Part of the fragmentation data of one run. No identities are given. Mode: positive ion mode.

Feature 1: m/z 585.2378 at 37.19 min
strong (>30%): 567.6733 568.3026
medium (5-30%): 211.1819 339.9955 475.3386 529.3879 566.8375
weak (<5%): 441.2599

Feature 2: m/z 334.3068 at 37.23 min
strong (>30%): 316.2895
medium (5-30%): 101.0402 155.1414 164.1918 171.0558 180.2234 231.2634 250.2604 262.7162 275.0468 317.3156
weak (<5%): 150.0843 153.1954 181.1570 299.2440

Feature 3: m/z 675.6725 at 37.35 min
strong (>30%): 184.0726
medium (5-30%): 92.0086 138.1274 185.0765 243.0308 330.1034 338.3468 409.9593 470.1068 545.2851 563.2042 563.2857 619.3597
weak (<5%): 95.0164 100.0842 271.8213 283.1500

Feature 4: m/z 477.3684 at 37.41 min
strong (>30%): 459.4462
medium (5-30%): 109.0607 151.1622 193.2045 420.4600 421.3264 441.5221 458.5624 460.3716
weak (<5%): 165.1958 179.2166 431.4406

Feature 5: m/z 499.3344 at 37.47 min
strong (>30%): 443.2695
medium (5-30%): 387.2069 499.3316

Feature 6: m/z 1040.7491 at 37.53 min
strong (>30%): 227.1530 255.2166
medium (5-30%): 1023.6339

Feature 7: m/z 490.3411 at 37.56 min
strong (>30%): 377.1862 378.1895 434.2523
medium (5-30%): 321.1243 322.1280 336.3600 433.2411
weak (<5%): 109.1015

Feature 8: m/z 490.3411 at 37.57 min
strong (>30%): 434.2566
medium (5-30%): 378.1772 433.2517 472.4724 473.3633

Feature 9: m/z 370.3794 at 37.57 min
strong (>30%): 325.3281 352.3562
medium (5-30%): 310.3467 314.1864 324.3247 340.3568
weak (<5%): 310.3095

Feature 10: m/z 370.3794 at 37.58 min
strong (>30%): 352.3938
medium (5-30%): 314.2259 342.3156 353.4206
weak (<5%): 296.3440

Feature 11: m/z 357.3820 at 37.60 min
strong (>30%): 301.3451 312.3648 339.4018
medium (5-30%): 157.1277 183.1647 189.1069 212.2271 217.1454 231.2791 247.3041 259.2289 265.3060 269.1653 294.9453 313.1828 340.4233
weak (<5%): 83.0270 187.1287 315.1776 341.3149

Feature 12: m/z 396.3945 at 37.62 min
strong (>30%): 323.3768 378.3898
medium (5-30%): 123.0654 268.2834 312.3831 336.4166 338.4026 350.4043 354.3636 360.3853 364.3931 368.4084 379.3302
weak (<5%): 109.1498 153.1844 192.1987 298.3715 340.3502 341.2855

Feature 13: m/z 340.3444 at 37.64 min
strong (>30%): 305.3434 323.3575
medium (5-30%): 304.3240

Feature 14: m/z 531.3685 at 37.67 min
strong (>30%): 475.2637 513.5406
medium (5-30%): 173.1651 221.2790 223.2665 227.2814 228.0921 243.0090 255.2477 277.2979 368.2819 375.4421 387.3685 389.3267 393.8742 403.2513 405.4448 417.4144 418.4676 419.4168 443.4052 447.3869 455.4038 457.3324 471.4566 473.5511 474.3675 485.4517 487.5633 488.3729 495.4596 496.3994 499.2582 503.4185 512.5361 514.4598

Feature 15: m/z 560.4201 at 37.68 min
strong (>30%): 473.2940 542.5393
medium (5-30%): 222.0215 406.6560 417.2200 420.1557 442.4205 448.3988 463.3750 476.3559 497.2791 499.4677 500.3686 501.3915 502.6095 504.4202 515.3271 517.4120 541.5667 543.4346 552.1282
weak (<5%): 332.3701 337.4087 441.1629 474.1049 486.3015 498.3979 503.4128 505.4377 509.0281 525.3423 544.9481

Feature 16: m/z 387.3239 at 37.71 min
strong (>30%): 201.0980 370.3405
medium (5-30%): 173.1012 219.2291 331.1855 369.3176

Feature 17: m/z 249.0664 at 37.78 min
strong (>30%): 165.1769 231.1356
medium (5-30%): 99.1258 109.1146 121.1024 123.1295 135.0701 137.1532 139.1646 141.0350 149.0291 160.1559 175.1785 177.1993 179.1772 189.1433 191.2063 193.1831 203.2410 207.2411 213.1702 221.2711
weak (<5%): 136.1810 187.1090

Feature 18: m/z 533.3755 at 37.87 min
strong (>30%): 473.4162 474.3481 515.4210
medium (5-30%): 417.4834 459.3979 472.7744 475.5427 477.3951 489.5711 497.4965 516.4062

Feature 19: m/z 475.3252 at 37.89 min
strong (>30%): 362.1953 363.1981 419.2607
medium (5-30%): 306.1333 361.1920 418.2576 475.3248
weak (<5%): 109.1008 307.1349

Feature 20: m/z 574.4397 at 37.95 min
strong (>30%): 473.3578 555.4274 556.4704 557.4412
medium (5-30%): 143.0616 155.0636 199.2205 227.1953 255.2297 300.3200 306.2585 307.1781 308.2399 311.3406 427.3661 455.5493 474.3560 475.3278 476.4749 487.3799 499.2990 500.5243 511.2737 515.3621 516.3463 517.3736 518.3102 519.0377 529.3937 530.4999 537.4198 538.5744 539.2806 542.4949 562.8135 565.3737

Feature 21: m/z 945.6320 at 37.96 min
strong (>30%): 361.1918 417.2544
medium (5-30%): 305.1292 473.3165

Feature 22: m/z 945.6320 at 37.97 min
strong (>30%): 417.2462 473.2862
medium (5-30%): 361.1750

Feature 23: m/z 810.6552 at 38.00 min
strong (>30%): 184.0729 207.9975 603.5324
medium (5-30%): 95.0851 120.9656 312.3250 338.3409 361.1937 417.2532 443.2715 625.5152
weak (<5%): 109.1007 227.1997 339.2867

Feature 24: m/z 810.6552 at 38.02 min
strong (>30%): 473.2734
medium (5-30%): 417.1926 499.3122 625.5114
weak (<5%): 338.3820

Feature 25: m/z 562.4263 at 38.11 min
strong (>30%): 329.0862 467.1989 544.4765 545.4937
medium (5-30%): 291.1599 406.9134 450.3713 474.3955 475.3852 476.2359 488.4023 501.4985 502.5062 503.6006 504.4648 505.3201 506.3410 507.3330 516.4877 517.4979 526.5081 527.4205 534.6864 535.3594 543.5015 554.4639
weak (<5%): 195.1948 294.9451 489.2686 547.5004

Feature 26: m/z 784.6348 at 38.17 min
strong (>30%): 207.9975 361.1918 417.2544 473.3162
medium (5-30%): 184.0726 305.1291 312.3232 577.5165 599.5026
weak (<5%): 120.9662

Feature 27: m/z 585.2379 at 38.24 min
strong (>30%): 568.1315
medium (5-30%): 211.1648 339.9980 529.4054 566.6020

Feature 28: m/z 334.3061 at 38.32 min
strong (>30%): 278.2074 316.3883 317.3206
medium (5-30%): 113.1380 124.1026 131.1723 147.1910 152.1682 165.1809 188.2300 190.2056 193.1152 208.2329 222.0216 246.2825 274.0927 276.2217 280.2571 298.3111 306.1648
weak (<5%): 126.1594 238.1998

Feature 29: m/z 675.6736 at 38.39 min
strong (>30%): 184.0728
medium (5-30%): 185.0765 186.0782 545.2792 563.2079 563.2902

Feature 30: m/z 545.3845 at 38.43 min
strong (>30%): 489.3374 500.3651 527.4510
medium (5-30%): 432.2281 433.2487 457.2263 471.3599 482.4664 487.5086 488.3911 499.5139 509.5272 526.5030 528.4110
weak (<5%): 293.0138 419.1531 501.2545

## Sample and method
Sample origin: Homo sapiens
Instrument: LTQ Orbitrap Velos
Extract: MPLEx chloroform phase (lipids)
Time: 12 h
Method: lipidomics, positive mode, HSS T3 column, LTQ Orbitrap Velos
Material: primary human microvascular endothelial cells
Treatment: mock infection
Study: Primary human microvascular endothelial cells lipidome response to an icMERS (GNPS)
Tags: omics, lipidomics, MERS-CoV
Repository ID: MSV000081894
